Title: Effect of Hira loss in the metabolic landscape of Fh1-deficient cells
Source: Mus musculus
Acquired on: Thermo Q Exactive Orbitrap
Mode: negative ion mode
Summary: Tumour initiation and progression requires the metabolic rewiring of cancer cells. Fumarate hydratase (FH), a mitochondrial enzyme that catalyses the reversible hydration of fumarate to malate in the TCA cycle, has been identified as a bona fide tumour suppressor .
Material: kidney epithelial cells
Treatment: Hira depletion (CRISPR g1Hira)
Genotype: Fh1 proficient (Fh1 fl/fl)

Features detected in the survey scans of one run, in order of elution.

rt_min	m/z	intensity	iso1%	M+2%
10.58	231.051	1.9e5	-	-
10.58	259.083	1.4e5	-	-
10.58	99.056	1.4e5	-	-
10.58	125.097	1.1e5	-	-
10.58	185.065	1.1e5	-	-
10.58	248.078	9.8e4	-	-
10.60	174.089	1.1e6	10	-
10.60	131.083	7.8e5	-	-
10.60	116.035	3.0e5	-	-
10.60	538.147	2.0e5	-	-
10.60	260.089	1.1e5	-	-
10.60	181.062	1.0e5	-	-
10.62	80.965	3.6e5	-	-
10.62	187.073	3.2e5	-	-
10.62	232.060	2.0e5	-	-
10.64	88.040	8.3e5	-	-
10.64	175.025	5.5e5	-	-
10.64	198.955	1.9e5	-	-
10.64	227.093	1.1e5	-	-
10.66	341.110	1.9e5	-	-
10.66	78.919	1.3e5	-	-
10.66	149.097	1.3e5	-	-
10.66	185.057	1.1e5	-	-
10.66	99.022	1.1e5	-	-
10.66	254.883	1.0e5	-	-
10.68	125.900	2.9e5	-	-
10.68	159.067	2.7e5	-	-
10.68	95.980	2.7e5	-	-
10.68	204.052	2.6e5	-	-
10.68	201.041	1.9e5	-	-
10.68	262.071	1.8e5	-	-
10.68	135.971	1.6e5	-	-
10.68	175.061	1.3e5	-	-
10.68	232.925	1.1e5	-	-
10.68	199.134	9.7e4	-	-
10.68	461.161	9.7e4	-	-
10.68	116.929	9.7e4	-	-
10.68	245.034	9.6e4	-	-
10.68	568.157	9.6e4	-	-
10.68	189.077	9.6e4	-	-
